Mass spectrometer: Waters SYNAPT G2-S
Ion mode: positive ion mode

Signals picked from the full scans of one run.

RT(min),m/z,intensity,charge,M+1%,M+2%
14.14,188.857,8.9e2,-,-,-
14.14,141.050,8.2e2,-,-,-
14.14,210.950,6.2e2,-,-,-
14.14,294.887,6.0e2,-,-,-
14.14,174.992,5.9e2,-,-,-
14.14,266.909,5.7e2,-,-,-
14.14,245.885,4.9e2,-,-,-
14.16,264.872,2.5e3,-,-,-
14.16,357.146,1.7e3,-,-,-
14.16,192.940,1.3e3,-,-,-
14.16,426.138,1.2e3,-,-,-
14.16,351.129,1.1e3,-,-,-
14.16,234.948,1.0e3,-,-,-
14.16,399.128,9.6e2,-,-,-
14.16,419.176,7.9e2,-,-,-
14.16,417.138,6.0e2,-,-,-
14.16,415.180,5.8e2,-,-,-
14.16,318.864,5.8e2,-,-,-
14.16,190.945,5.5e2,-,-,-
14.16,387.150,4.8e2,-,-,-
14.18,127.035,2.7e3,-,-,-
14.18,257.913,9.7e2,-,-,-
14.18,113.019,8.4e2,-,-,-
14.18,206.868,5.7e2,-,-,-
14.18,171.099,5.0e2,-,-,-
14.18,196.971,4.0e2,-,-,-
14.18,227.087,3.9e2,-,-,-
14.18,222.970,3.6e2,-,-,-
14.20,215.904,1.1e3,-,-,-
14.20,156.077,8.9e2,-,-,-
14.20,425.748,8.7e2,-,-,-
14.20,224.965,7.8e2,-,-,-
14.20,265.966,6.2e2,-,-,-
14.20,425.897,5.5e2,-,-,-
14.20,276.909,4.8e2,-,-,-
14.20,208.953,4.7e2,-,-,-
14.20,292.864,4.4e2,-,-,-
14.20,250.930,4.2e2,-,-,-
14.20,331.844,3.4e2,-,-,-
14.21,184.885,1.7e3,-,-,-
14.21,430.145,8.5e2,-,-,-
14.21,431.153,7.0e2,-,-,-
14.21,109.024,6.9e2,-,-,-
14.21,240.938,6.3e2,-,-,-
14.21,148.958,5.3e2,-,-,-
14.21,286.930,4.3e2,-,-,-
14.21,257.004,3.8e2,-,-,-
14.23,227.175,7.2e2,-,-,-
14.23,213.037,4.5e2,-,-,-
14.23,374.840,3.6e2,-,-,-
14.25,453.894,3.1e3,1,26,-
14.25,249.157,2.4e3,-,-,-
14.25,393.873,9.8e2,-,-,-
14.25,210.973,6.5e2,-,-,-
14.25,451.899,6.0e2,-,-,-
14.25,201.017,5.4e2,-,-,-
14.25,217.882,5.0e2,-,-,-
14.25,448.156,5.0e2,-,-,-
14.25,208.980,4.9e2,-,-,-
14.27,125.039,3.0e3,-,-,-
14.27,347.817,1.8e3,-,-,-
14.27,619.822,1.4e3,1,36,-
14.27,203.866,9.2e2,-,-,-
14.27,143.996,5.6e2,-,-,-
14.27,214.873,5.3e2,-,-,-
14.27,219.935,5.0e2,-,-,-
14.27,245.933,4.2e2,-,-,-
14.27,217.918,3.9e2,-,-,-
14.27,191.972,3.9e2,-,-,-
14.27,237.972,3.2e2,-,-,-
14.27,589.869,3.0e2,-,-,-
14.27,300.907,2.9e2,-,-,-
14.29,265.939,1.9e3,-,-,-
14.29,603.848,1.3e3,1,42,28
14.29,208.883,1.1e3,-,-,-
14.29,304.927,8.4e2,-,-,-
14.29,291.897,7.4e2,-,-,-
14.29,289.904,6.5e2,-,-,-
14.29,220.863,6.2e2,-,-,-
14.29,551.835,5.9e2,-,-,-
14.29,143.859,5.2e2,-,-,-
14.29,499.825,4.8e2,-,-,-
14.29,239.967,4.8e2,-,-,-
14.29,305.905,4.7e2,-,-,-
14.29,249.921,4.7e2,-,-,-
14.29,238.832,4.6e2,-,-,-
14.29,283.913,4.5e2,-,-,-
14.29,485.808,3.9e2,-,-,-
14.29,182.959,3.9e2,-,-,-
14.29,342.897,3.6e2,-,-,-
14.29,355.894,3.5e2,-,-,-
14.29,127.865,3.4e2,-,-,-
14.31,244.883,1.7e3,-,-,-
14.31,205.957,8.0e2,-,-,-
14.31,141.935,6.0e2,-,-,-
14.31,262.910,4.7e2,-,-,-
14.31,143.882,4.3e2,-,-,-
14.31,133.928,3.8e2,-,-,-
14.31,323.868,3.5e2,-,-,-
14.31,362.860,2.9e2,-,-,-
14.31,364.791,2.8e2,-,-,-
14.33,271.894,1.9e3,-,-,-
14.33,273.887,1.9e3,-,-,-
14.33,521.881,1.2e3,-,-,-
14.33,236.834,1.0e3,-,-,-
14.33,131.930,9.7e2,-,-,-
14.33,222.899,8.1e2,-,-,-
14.33,251.882,8.0e2,-,-,-
14.33,275.890,7.3e2,-,-,-
14.33,388.820,6.7e2,-,-,-
14.33,425.900,6.4e2,-,-,-
14.33,226.894,5.8e2,-,-,-
14.33,122.929,5.6e2,-,-,-
14.33,159.854,5.5e2,-,-,-
14.33,256.867,5.1e2,-,-,-
14.33,322.915,4.5e2,-,-,-
14.33,194.976,4.4e2,-,-,-
14.33,249.924,4.4e2,-,-,-
14.33,475.832,4.3e2,-,-,-
14.33,161.870,3.8e2,-,-,-
14.33,353.762,3.7e2,-,-,-
14.33,240.909,3.4e2,-,-,-
14.33,436.810,3.3e2,-,-,-
14.33,343.879,3.2e2,-,-,-
14.33,411.883,3.0e2,-,-,-
14.34,258.862,2.4e3,1,28,-
14.34,250.893,1.9e3,-,-,-
14.34,267.852,1.9e3,-,-,-
14.34,404.793,1.3e3,-,-,-
14.34,102.948,1.3e3,-,-,-
14.34,467.801,1.0e3,1,38,-
14.34,290.889,1.0e3,-,-,-
14.34,108.959,9.8e2,-,-,-
14.34,177.865,7.8e2,-,-,-
14.34,219.874,7.5e2,-,-,-
14.34,180.960,7.0e2,-,-,-
14.34,276.873,6.7e2,-,-,-
14.34,278.945,6.6e2,-,-,-
14.34,358.916,6.5e2,-,-,-
14.34,390.816,6.0e2,-,-,-
14.34,284.892,5.4e2,-,-,-
14.34,395.810,5.3e2,-,-,-
14.34,384.780,5.2e2,-,-,-
14.34,149.941,4.6e2,-,-,-
14.34,194.962,4.4e2,-,-,-
14.34,308.900,4.3e2,-,-,-
14.34,287.864,4.0e2,-,-,-
14.34,234.900,3.9e2,-,-,-
14.34,475.839,3.6e2,-,-,-
14.34,304.814,3.6e2,-,-,-
14.34,398.760,3.4e2,-,-,-
14.36,295.922,1.6e3,-,-,-
14.36,378.836,1.1e3,-,-,-
14.36,535.861,1.1e3,1,39,47
14.36,252.952,1.1e3,-,-,-
14.36,251.923,1.0e3,-,-,-
14.36,253.946,8.6e2,-,-,-
14.36,467.873,7.4e2,-,-,-
14.36,253.876,6.9e2,-,-,-
14.36,285.863,6.7e2,-,-,-
14.36,269.850,6.3e2,-,-,-
14.36,208.860,5.4e2,-,-,-
14.36,402.799,5.2e2,-,-,-
14.36,222.857,4.5e2,-,-,-
14.36,276.905,4.4e2,-,-,-
14.36,179.880,4.1e2,-,-,-
14.36,178.872,3.6e2,-,-,-
14.38,318.792,2.4e3,-,-,-
14.38,196.956,2.4e3,-,-,-
14.38,265.902,1.6e3,-,-,-
14.38,380.829,1.1e3,-,-,-
14.38,199.869,9.6e2,-,-,-
14.38,349.811,9.3e2,-,-,-
14.38,382.788,5.9e2,-,-,-
14.38,361.795,5.5e2,-,-,-
14.38,451.790,5.0e2,-,-,-
14.38,144.867,4.6e2,-,-,-
14.38,300.872,4.1e2,-,-,-
14.38,189.864,4.0e2,-,-,-
14.38,265.860,3.9e2,-,-,-
14.38,293.880,3.7e2,-,-,-
14.38,522.883,3.7e2,-,-,-
14.38,141.072,3.4e2,-,-,-
14.38,215.126,3.4e2,-,-,-
14.38,210.860,3.2e2,-,-,-
14.38,370.874,2.6e2,-,-,-
14.39,233.913,2.6e3,-,-,-
14.39,411.847,1.5e3,1,22,-
14.39,397.868,7.6e2,-,-,-
14.39,209.964,6.9e2,-,-,-
14.39,268.903,6.7e2,-,-,-
14.39,233.887,6.5e2,-,-,-
14.39,266.924,5.6e2,-,-,-
14.39,235.908,5.3e2,-,-,-
14.39,478.023,5.0e2,-,-,-
14.39,409.852,4.9e2,-,-,-
14.39,497.785,4.7e2,-,-,-
14.39,295.892,3.7e2,-,-,-
14.39,426.783,3.3e2,-,-,-
14.39,120.959,3.1e2,-,-,-
14.42,131.974,2.8e3,-,-,-
14.42,392.814,2.4e3,1,18,-
14.42,292.924,2.2e3,-,-,-
14.42,363.790,1.9e3,-,-,-
14.42,195.876,7.2e2,-,-,-
14.42,282.912,6.2e2,-,-,-
14.42,267.926,6.1e2,-,-,-
14.42,326.891,5.3e2,-,-,-
14.42,296.922,4.8e2,-,-,-
14.42,213.888,4.7e2,-,-,-
14.42,406.792,4.0e2,-,-,-
14.42,148.976,3.8e2,-,-,-
14.42,329.862,3.8e2,-,-,-
14.42,331.889,3.5e2,-,-,-
14.42,114.965,3.2e2,-,-,-
14.42,412.818,3.2e2,-,-,-
14.42,413.770,3.1e2,-,-,-
14.42,278.882,2.8e2,-,-,-
14.42,184.954,2.5e2,-,-,-
14.42,290.796,2.5e2,-,-,-
14.44,394.808,3.1e3,-,-,-
14.44,411.756,8.8e2,-,-,-
14.44,214.966,7.5e2,-,-,-
14.44,162.878,6.2e2,-,-,-
14.44,178.946,4.9e2,-,-,-
14.44,340.907,3.8e2,-,-,-
14.44,439.802,3.4e2,-,-,-
14.44,100.932,3.3e2,-,-,-
14.44,410.824,2.6e2,-,-,-
14.46,425.826,1.2e3,-,-,-
14.46,453.784,7.9e2,-,-,-
14.46,180.888,6.2e2,-,-,-
14.46,344.901,5.1e2,-,-,-
14.46,396.791,4.6e2,-,-,-
14.46,419.816,3.2e2,-,-,-
14.47,258.887,6.2e2,-,-,-
14.47,316.798,4.9e2,-,-,-
14.47,230.905,4.6e2,-,-,-
14.47,319.794,3.9e2,-,-,-
14.47,197.957,3.0e2,-,-,-
14.47,328.864,2.7e2,-,-,-
14.47,250.160,2.5e2,-,-,-
14.47,225.917,2.4e2,-,-,-
14.49,396.809,5.5e2,-,-,-
14.49,497.755,3.8e2,-,-,-
14.49,426.776,3.4e2,-,-,-
14.49,365.855,3.0e2,-,-,-
14.49,276.889,2.9e2,-,-,-
14.49,170.867,2.5e2,-,-,-
14.49,403.860,2.5e2,-,-,-
14.51,166.945,7.4e2,-,-,-
14.51,134.920,3.0e2,-,-,-
14.51,160.862,2.6e2,-,-,-
14.51,282.221,2.6e2,-,-,-
14.51,274.891,2.5e2,-,-,-
14.51,265.131,2.3e2,-,-,-
14.52,310.834,2.6e2,-,-,-
14.52,196.883,2.4e2,-,-,-
14.52,536.865,2.3e2,-,-,-
14.54,272.952,3.4e2,-,-,-
14.54,144.000,3.2e2,-,-,-
14.54,228.963,2.7e2,-,-,-
14.54,285.879,2.3e2,-,-,-
14.57,175.026,2.3e2,-,-,-
14.57,303.971,2.3e2,-,-,-
14.59,182.962,3.2e2,-,-,-
14.59,305.906,2.0e2,-,-,-
14.60,182.029,5.5e2,-,-,-
14.60,208.956,3.3e2,-,-,-
14.60,262.877,3.0e2,-,-,-
14.60,331.841,2.7e2,-,-,-
14.60,635.797,2.3e2,-,-,-
14.60,253.917,2.1e2,-,-,-
14.62,275.887,3.5e2,-,-,-
14.62,417.839,2.8e2,-,-,-
14.62,212.945,2.0e2,-,-,-
14.64,257.930,5.1e2,-,-,-
14.64,282.882,2.3e2,-,-,-
14.64,275.940,2.2e2,-,-,-
14.65,340.870,2.7e2,-,-,-
14.65,277.916,2.4e2,-,-,-
14.65,237.935,2.1e2,-,-,-
14.65,226.952,2.1e2,-,-,-
14.65,258.936,2.1e2,-,-,-
14.65,245.929,1.7e2,-,-,-
14.67,267.925,2.4e2,-,-,-
14.67,339.856,2.1e2,-,-,-
14.67,125.961,2.0e2,-,-,-
14.69,265.940,3.8e2,-,-,-
14.69,291.894,2.2e2,-,-,-
14.69,277.865,1.8e2,-,-,-
14.71,214.914,5.7e2,-,-,-
14.71,231.892,2.6e2,-,-,-
14.71,120.959,2.5e2,-,-,-
14.73,136.954,2.4e2,-,-,-
14.73,172.979,2.3e2,-,-,-
14.77,313.846,2.8e2,-,-,-
14.78,218.903,2.4e2,-,-,-
14.78,216.099,1.9e2,-,-,-
14.80,116.971,5.1e2,-,-,-
14.80,184.938,3.5e2,-,-,-
14.80,302.890,2.7e2,-,-,-
14.80,345.873,2.7e2,-,-,-
14.82,278.835,2.3e2,-,-,-
14.83,285.878,2.0e2,-,-,-
14.83,235.169,1.6e2,-,-,-
14.86,406.794,2.6e2,-,-,-
14.86,182.962,2.0e2,-,-,-
14.91,262.862,1.8e2,-,-,-
